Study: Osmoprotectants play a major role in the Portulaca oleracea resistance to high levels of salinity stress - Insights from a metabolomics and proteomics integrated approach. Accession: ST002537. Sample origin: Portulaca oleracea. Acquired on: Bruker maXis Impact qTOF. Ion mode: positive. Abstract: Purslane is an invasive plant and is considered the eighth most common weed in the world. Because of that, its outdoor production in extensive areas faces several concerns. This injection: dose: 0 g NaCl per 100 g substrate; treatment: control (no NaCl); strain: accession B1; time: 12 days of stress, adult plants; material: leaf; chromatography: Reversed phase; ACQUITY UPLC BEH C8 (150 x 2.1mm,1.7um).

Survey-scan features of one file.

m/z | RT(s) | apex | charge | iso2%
739.204 | 483 | 8.2e2 | - | -
867.621 | 483 | 8.0e2 | 2 | -
897.144 | 483 | 9.9e2 | - | -
894.318 | 483 | 8.6e2 | - | -
654.334 | 484 | 7.6e2 | - | -
855.287 | 485 | 1.1e3 | 3 | -
780.559 | 485 | 1.1e3 | - | -
1013.230 | 485 | 7.9e2 | - | -
835.942 | 485 | 7.8e2 | - | -
925.664 | 486 | 1.2e3 | - | -
353.267 | 486 | 9.0e2 | - | -
473.830 | 486 | 8.7e2 | - | -
327.079 | 487 | 7.8e2 | - | -
768.667 | 487 | 1.1e3 | - | -
828.649 | 487 | 9.6e2 | 1 | -
832.242 | 487 | 9.4e2 | - | -
839.103 | 487 | 9.0e2 | - | -
787.586 | 487 | 8.3e2 | - | -
810.081 | 488 | 8.7e2 | - | -
905.834 | 488 | 8.6e2 | - | -
925.764 | 488 | 1.2e3 | - | -
354.288 | 488 | 1.0e3 | - | -
313.276 | 488 | 9.8e2 | - | -
433.334 | 488 | 9.5e2 | - | -
623.033 | 488 | 8.6e2 | - | -
758.557 | 489 | 8.9e2 | 3 | -
407.336 | 489 | 8.3e2 | - | -
790.600 | 489 | 1.0e3 | - | -
568.429 | 489 | 8.7e2 | - | -
836.613 | 490 | 9.4e2 | - | -
913.665 | 490 | 7.7e2 | 3 | -
763.601 | 491 | 1.1e3 | - | -
781.060 | 491 | 8.2e2 | - | -
778.568 | 491 | 8.9e2 | - | -
345.134 | 492 | 1.3e3 | - | -
430.914 | 492 | 1.0e3 | - | -
495.834 | 492 | 9.9e2 | - | -
473.830 | 492 | 9.4e2 | - | -
897.147 | 492 | 8.5e2 | - | -
489.807 | 493 | 1.6e3 | - | -
324.153 | 493 | 1.0e3 | - | -
867.621 | 493 | 9.4e2 | - | -
719.857 | 493 | 9.4e2 | - | -
809.580 | 493 | 9.3e2 | - | -
1521.975 | 493 | 8.8e2 | - | -
299.874 | 493 | 8.0e2 | - | -
789.595 | 493 | 1.3e3 | - | -
433.333 | 493 | 9.0e2 | - | -
909.788 | 493 | 7.8e2 | - | -
664.467 | 495 | 8.8e2 | - | -
509.850 | 495 | 1.1e3 | - | -
297.879 | 495 | 9.6e2 | - | -
739.205 | 495 | 9.5e2 | - | -
512.417 | 495 | 8.7e2 | - | -
359.318 | 495 | 8.2e2 | - | -
984.208 | 495 | 7.8e2 | - | -
372.320 | 496 | 1.3e3 | - | -
371.230 | 496 | 9.9e2 | - | -
897.145 | 496 | 8.4e2 | - | -
904.835 | 496 | 1.3e3 | 1 | -
490.861 | 496 | 9.8e2 | - | -
642.803 | 496 | 8.5e2 | - | -
926.163 | 497 | 9.6e2 | - | -
306.895 | 498 | 9.6e2 | - | -
933.013 | 498 | 7.7e2 | - | -
836.275 | 498 | 1.0e3 | - | -
839.103 | 498 | 8.0e2 | - | -
894.318 | 498 | 7.8e2 | 3 | -
952.362 | 498 | 9.0e2 | - | -
531.854 | 498 | 8.6e2 | - | -
817.262 | 499 | 9.3e2 | - | -
300.931 | 499 | 8.9e2 | - | -
739.541 | 500 | 1.1e3 | 3 | -
378.901 | 500 | 8.4e2 | - | -
539.423 | 500 | 8.1e2 | - | -
984.713 | 500 | 8.8e2 | - | -
549.407 | 501 | 1.1e3 | - | -
778.234 | 501 | 1.1e3 | - | -
468.390 | 501 | 1.0e3 | - | -
875.304 | 501 | 8.6e2 | - | -
909.792 | 502 | 7.7e2 | - | -
896.642 | 502 | 9.6e2 | - | -
371.228 | 502 | 7.8e2 | - | -
722.516 | 503 | 9.6e2 | - | -
984.206 | 503 | 8.4e2 | - | -
855.623 | 503 | 1.0e3 | - | -
523.449 | 503 | 7.6e2 | - | -
834.242 | 503 | 7.6e2 | - | -
681.495 | 504 | 1.2e3 | - | -
835.940 | 504 | 9.6e2 | - | -
799.644 | 504 | 1.4e3 | - | -
758.553 | 504 | 1.2e3 | - | -
299.873 | 504 | 9.1e2 | - | -
719.856 | 504 | 8.2e2 | - | -
983.706 | 505 | 9.6e2 | - | -
371.101 | 505 | 8.2e2 | - | -
354.285 | 505 | 7.7e2 | - | -
353.267 | 505 | 1.0e3 | - | -
933.011 | 505 | 8.8e2 | - | -
409.381 | 506 | 8.2e2 | - | -
778.570 | 506 | 8.6e2 | - | -
526.433 | 506 | 8.6e2 | - | -
894.317 | 507 | 8.7e2 | - | -
693.496 | 507 | 8.1e2 | - | -
359.316 | 507 | 7.7e2 | - | -
495.833 | 507 | 1.0e3 | - | -
1013.227 | 507 | 8.5e2 | - | -
926.165 | 508 | 8.4e2 | - | -
820.575 | 508 | 1.6e3 | 1 | -
751.539 | 508 | 1.0e3 | - | -
297.243 | 509 | 1.0e3 | - | -
700.511 | 509 | 8.0e2 | - | -
411.420 | 509 | 8.8e2 | - | -
438.381 | 509 | 8.4e2 | - | -
839.102 | 509 | 8.4e2 | - | -
832.240 | 509 | 8.3e2 | - | -
433.332 | 510 | 7.8e2 | - | -
797.582 | 510 | 1.1e3 | - | -
351.397 | 511 | 9.4e2 | - | -
351.400 | 511 | 1.5e3 | - | -
925.664 | 511 | 1.2e3 | - | -
331.923 | 511 | 9.1e2 | - | -
758.887 | 512 | 1.1e3 | - | -
661.817 | 512 | 8.3e2 | - | -
1071.271 | 512 | 9.5e2 | - | -
1042.248 | 513 | 7.8e2 | - | -
339.347 | 514 | 1.6e3 | - | -
664.467 | 514 | 7.9e2 | - | -
874.970 | 514 | 9.4e2 | - | -
568.430 | 514 | 8.8e2 | - | -
428.448 | 515 | 1.3e3 | - | -
836.276 | 515 | 1.2e3 | - | -
797.914 | 515 | 1.0e3 | - | -
809.581 | 515 | 9.5e2 | - | -
368.425 | 515 | 8.7e2 | - | -
430.913 | 515 | 1.3e3 | - | -
868.123 | 515 | 9.4e2 | - | -
719.857 | 515 | 8.9e2 | - | -
700.845 | 516 | 8.9e2 | 3 | -
821.579 | 516 | 9.7e2 | - | -
569.433 | 517 | 9.8e2 | - | -
855.625 | 518 | 9.2e2 | - | -
959.967 | 518 | 7.7e2 | - | -
806.595 | 519 | 1.3e3 | 1 | -
894.319 | 519 | 9.9e2 | - | -
297.879 | 519 | 9.5e2 | - | -
896.642 | 519 | 8.9e2 | - | -
797.248 | 519 | 8.3e2 | - | -
388.255 | 520 | 1.2e3 | - | -
409.383 | 520 | 1.1e3 | - | -
739.206 | 520 | 9.0e2 | - | -
778.568 | 520 | 8.4e2 | - | -
308.193 | 520 | 1.2e3 | - | -
785.665 | 520 | 8.3e2 | - | -
1012.727 | 521 | 9.0e2 | - | -
777.898 | 521 | 8.7e2 | - | -
664.462 | 522 | 9.2e2 | - | -
661.816 | 522 | 8.0e2 | - | -
397.272 | 522 | 8.7e2 | - | -
954.685 | 523 | 8.9e2 | 1 | -
359.317 | 523 | 8.3e2 | - | -
345.135 | 523 | 1.2e3 | - | -
797.581 | 524 | 1.1e3 | - | -
315.156 | 524 | 1.0e3 | - | -
855.289 | 524 | 1.0e3 | - | -
751.537 | 524 | 8.3e2 | - | -
905.839 | 524 | 8.1e2 | - | -
669.541 | 524 | 9.6e2 | - | -
1042.249 | 524 | 9.4e2 | - | -
875.304 | 525 | 9.4e2 | - | -
308.196 | 525 | 8.0e2 | - | -
933.013 | 525 | 8.0e2 | - | -
331.923 | 525 | 9.2e2 | - | -
832.240 | 525 | 8.7e2 | - | -
720.527 | 525 | 8.2e2 | - | -
300.931 | 525 | 7.7e2 | - | -
378.901 | 526 | 9.0e2 | - | -
681.162 | 526 | 8.0e2 | - | -
778.568 | 526 | 7.7e2 | - | -
360.324 | 526 | 7.7e2 | - | -
304.897 | 527 | 1.6e3 | - | -
1012.724 | 527 | 9.4e2 | - | -
409.383 | 527 | 9.3e2 | - | -
397.272 | 527 | 8.4e2 | - | -
468.389 | 527 | 7.9e2 | - | -
897.144 | 527 | 1.3e3 | - | -
1042.249 | 527 | 9.4e2 | - | -
480.516 | 527 | 8.2e2 | - | -
693.496 | 528 | 7.7e2 | - | -
816.928 | 528 | 1.1e3 | - | -
491.839 | 529 | 1.4e3 | - | -
780.558 | 529 | 1.0e3 | - | -
339.346 | 530 | 1.2e3 | - | -
855.624 | 530 | 1.1e3 | - | -
299.260 | 530 | 7.6e2 | - | -
1071.271 | 530 | 8.6e2 | - | -
797.917 | 530 | 8.2e2 | - | -
1100.292 | 530 | 7.6e2 | - | -
1521.974 | 531 | 1.0e3 | - | -
766.626 | 531 | 1.2e3 | - | -
